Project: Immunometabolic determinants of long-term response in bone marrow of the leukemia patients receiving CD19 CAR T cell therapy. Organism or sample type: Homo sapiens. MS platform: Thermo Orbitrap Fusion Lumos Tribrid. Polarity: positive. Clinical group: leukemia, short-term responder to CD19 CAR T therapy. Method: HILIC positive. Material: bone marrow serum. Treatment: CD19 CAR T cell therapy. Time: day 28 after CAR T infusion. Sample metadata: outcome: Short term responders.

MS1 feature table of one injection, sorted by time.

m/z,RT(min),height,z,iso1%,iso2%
287.1101,3.94,1.6e5,-,-,-
88.0756,3.95,9.9e5,-,-,-
267.1422,3.96,2.4e5,-,-,-
207.1379,3.96,1.6e5,-,-,-
197.0008,3.96,1.5e5,-,-,-
80.0494,3.97,2.3e5,-,-,-
396.3474,3.97,1.6e5,-,-,-
111.0553,3.98,4.0e5,-,-,-
264.1761,3.98,3.2e5,-,-,-
184.0638,3.98,3.2e5,-,-,-
203.0485,3.98,3.1e5,-,-,-
264.1728,3.98,2.8e5,-,-,-
191.1543,3.98,2.3e5,-,-,-
354.3368,3.98,1.7e5,-,-,-
169.0971,3.98,1.5e5,-,-,-
129.0658,3.99,5.1e5,-,-,-
491.2832,3.99,1.8e5,-,-,-
291.1262,3.99,1.8e5,-,-,-
294.2065,3.99,1.6e5,-,-,-
81.0699,3.99,1.5e5,-,-,-
88.0756,4.00,1.1e6,-,-,-
122.0713,4.00,2.7e5,-,-,-
730.5379,4.01,7.6e5,1,48,-
253.0219,4.01,5.2e5,-,-,-
286.0979,4.01,2.0e5,-,-,-
267.0837,4.01,2.0e5,-,-,-
280.0487,4.01,1.9e5,-,-,-
125.0709,4.02,8.6e5,-,-,-
724.5274,4.02,4.3e5,-,-,-
735.5715,4.02,2.9e5,-,-,-
95.0855,4.02,2.7e5,-,-,-
121.1012,4.02,1.5e5,-,-,-
178.2886,4.03,8.3e5,-,-,-
135.0440,4.03,2.1e5,-,-,-
468.3893,4.03,1.7e5,-,-,-
191.1431,4.04,2.0e5,-,-,-
264.1429,4.04,3.6e5,-,-,-
725.5299,4.04,2.1e5,-,-,-
242.2228,4.04,1.5e5,-,-,-
362.1571,4.05,2.4e5,-,-,-
319.2843,4.05,1.8e5,-,-,-
254.0177,4.05,1.7e5,-,-,-
363.1802,4.05,1.7e5,-,-,-
373.9631,4.05,1.6e5,-,-,-
452.3944,4.05,1.6e5,-,-,-
147.0804,4.06,3.5e5,-,-,-
208.9987,4.06,2.1e5,-,-,-
198.1488,4.06,1.8e5,-,-,-
281.1395,4.06,1.5e5,-,-,-
496.2972,4.06,1.5e5,-,-,-
210.0091,4.08,2.8e5,-,-,-
186.9934,4.08,2.1e5,-,-,-
397.9629,4.08,1.9e5,-,-,-
100.1121,4.08,1.6e5,-,-,-
537.1913,4.09,2.0e5,-,-,-
729.5902,4.09,1.9e5,-,-,-
301.0896,4.09,1.9e5,-,-,-
125.0709,4.10,8.8e5,-,-,-
86.0600,4.10,8.4e5,-,-,-
270.1029,4.10,3.7e5,-,-,-
264.1463,4.10,3.2e5,-,-,-
286.1440,4.10,2.1e5,-,-,-
307.1403,4.10,1.8e5,-,-,-
578.2543,4.10,1.6e5,-,-,-
257.1133,4.11,8.5e5,-,-,-
211.9931,4.11,3.7e5,-,-,-
591.3180,4.11,1.6e5,-,-,-
84.0808,4.11,1.6e5,-,-,-
109.0648,4.12,1.9e5,-,-,-
234.1490,4.12,1.7e5,-,-,-
115.0631,4.13,1.0e6,-,-,-
103.1310,4.13,2.6e5,-,-,-
333.1445,4.13,2.1e5,-,-,-
526.4310,4.13,1.7e5,-,-,-
165.9828,4.13,1.7e5,-,-,-
482.3607,4.13,1.6e5,-,-,-
550.6280,4.13,1.5e5,-,-,-
101.1073,4.14,3.4e5,-,-,-
706.5377,4.14,3.3e5,-,-,-
301.1185,4.14,2.2e5,-,-,-
173.1325,4.14,1.9e5,-,-,-
338.3418,4.14,1.7e5,-,-,-
283.0787,4.14,1.7e5,-,-,-
107.0855,4.14,1.6e5,-,-,-
250.1439,4.14,1.5e5,-,-,-
194.1175,4.15,9.6e5,-,-,-
499.3852,4.15,3.3e5,-,-,-
403.1363,4.15,1.6e5,-,-,-
232.9982,4.16,3.4e5,-,-,-
481.3480,4.16,2.1e5,-,-,-
214.1437,4.16,1.6e5,-,-,-
704.5222,4.16,1.6e5,-,-,-
367.2377,4.16,1.5e5,-,-,-
88.0756,4.19,9.9e5,-,-,-
178.2887,4.20,8.4e5,-,-,-
136.0480,4.22,1.6e6,-,-,-
768.5525,4.22,4.7e5,-,-,-
74.0982,4.22,1.8e5,-,-,-
766.5364,4.23,3.4e5,-,-,-
407.1927,4.23,1.6e5,-,-,-
114.0574,4.24,4.7e5,-,-,-
769.5564,4.24,2.7e5,-,-,-
166.0723,4.25,1.8e5,-,-,-
142.1226,4.25,1.6e5,-,-,-
114.2337,4.26,1.6e5,-,-,-
178.2890,4.27,8.2e5,-,-,-
300.0520,4.28,2.1e5,-,-,-
72.0444,4.28,1.9e5,-,-,-
526.2927,4.29,2.0e5,-,-,-
114.0460,4.30,2.4e5,-,-,-
765.5255,4.30,2.1e5,-,-,-
446.1808,4.34,1.5e5,-,-,-
172.1332,4.35,1.6e5,-,-,-
764.5214,4.36,3.5e5,-,-,-
452.3949,4.36,1.5e5,-,-,-
283.0255,4.39,6.8e5,-,-,-
113.8997,4.39,3.7e5,-,-,-
115.3860,4.39,2.1e5,-,-,-
461.2072,4.39,1.8e5,-,-,-
290.2693,4.39,1.6e5,-,-,-
114.0808,4.40,5.2e5,-,-,-
114.0533,4.40,3.6e5,-,-,-
181.0529,4.40,3.5e5,-,-,-
178.2897,4.41,9.5e5,-,-,-
214.2531,4.41,1.7e5,-,-,-
213.9914,4.43,3.9e5,-,-,-
396.0843,4.44,4.4e5,-,-,-
740.5221,4.44,3.3e5,-,-,-
610.4014,4.44,2.2e5,-,-,-
336.3110,4.44,1.8e5,-,-,-
116.0662,4.46,2.8e5,-,-,-
575.2551,4.46,2.1e5,-,-,-
86.0712,4.47,4.6e5,-,-,-
152.0472,4.47,2.1e5,-,-,-
343.0660,4.49,2.1e5,-,-,-
267.2067,4.49,1.6e5,-,-,-
114.0792,4.50,4.5e5,-,-,-
114.0835,4.50,3.9e5,-,-,-
114.0473,4.50,2.8e5,-,-,-
637.4297,4.50,2.8e5,-,-,-
114.0506,4.50,2.8e5,-,-,-
219.0127,4.50,2.3e5,-,-,-
83.0603,4.51,1.7e6,-,-,-
289.0470,4.51,1.4e6,-,-,-
249.1071,4.51,5.1e5,-,-,-
217.0145,4.51,5.0e5,-,-,-
344.2278,4.51,2.1e5,-,-,-
265.1554,4.51,1.8e5,-,-,-
178.2879,4.52,9.5e5,-,-,-
228.1221,4.52,8.4e5,-,-,-
291.0452,4.52,5.7e5,-,-,-
152.0221,4.52,1.8e5,-,-,-
86.0600,4.53,1.0e6,-,-,-
609.3984,4.53,6.3e5,-,-,-
172.1193,4.53,3.3e5,-,-,-
235.9734,4.53,3.1e5,-,-,-
112.7689,4.53,2.5e5,-,-,-
115.3861,4.54,2.7e5,-,-,-
635.4143,4.54,2.3e5,-,-,-
271.0336,4.54,1.9e5,-,-,-
219.1746,4.54,1.6e5,-,-,-
116.1067,4.55,1.5e6,-,-,-
327.0505,4.55,4.9e5,-,-,-
229.1307,4.55,2.6e5,-,-,-
165.1386,4.56,2.1e5,-,-,-
633.3990,4.56,1.9e5,-,-,-
222.1490,4.56,1.5e5,-,-,-
399.1622,4.57,2.9e5,-,-,-
122.0714,4.58,2.1e5,-,-,-
148.0604,4.58,2.5e5,-,-,-
198.1489,4.58,1.5e5,-,-,-
86.0600,4.59,9.8e5,-,-,-
88.0756,4.59,9.3e5,-,-,-
154.0723,4.59,1.8e5,-,-,-
149.0709,4.61,2.3e5,-,-,-
178.2902,4.62,7.1e5,-,-,-
217.1047,4.62,3.7e5,-,-,-
113.0346,4.62,3.5e5,-,-,-
158.9641,4.62,2.0e5,-,-,-
138.0427,4.64,1.2e6,-,-,-
142.0862,4.64,3.5e5,-,-,-
251.1082,4.64,2.7e5,-,-,-
744.5531,4.64,2.3e5,-,-,-
104.9922,4.65,4.3e5,-,-,-
142.1227,4.65,1.7e5,-,-,-
267.0838,4.65,1.7e5,-,-,-
119.0855,4.65,1.6e5,-,-,-
87.0440,4.66,2.1e5,-,-,-
271.0144,4.67,2.4e5,-,-,-
336.3262,4.68,2.1e5,-,-,-
177.0910,4.68,1.9e5,-,-,-
391.1672,4.68,1.6e5,-,-,-
138.0427,4.69,1.6e6,-,-,-
307.0066,4.69,4.0e5,-,-,-
168.9825,4.69,2.2e5,-,-,-
308.0856,4.69,1.8e5,-,-,-
264.1807,4.69,1.6e5,-,-,-
120.0807,4.70,1.1e6,-,-,-
137.0536,4.70,9.6e5,-,-,-
137.0555,4.70,3.4e5,-,-,-
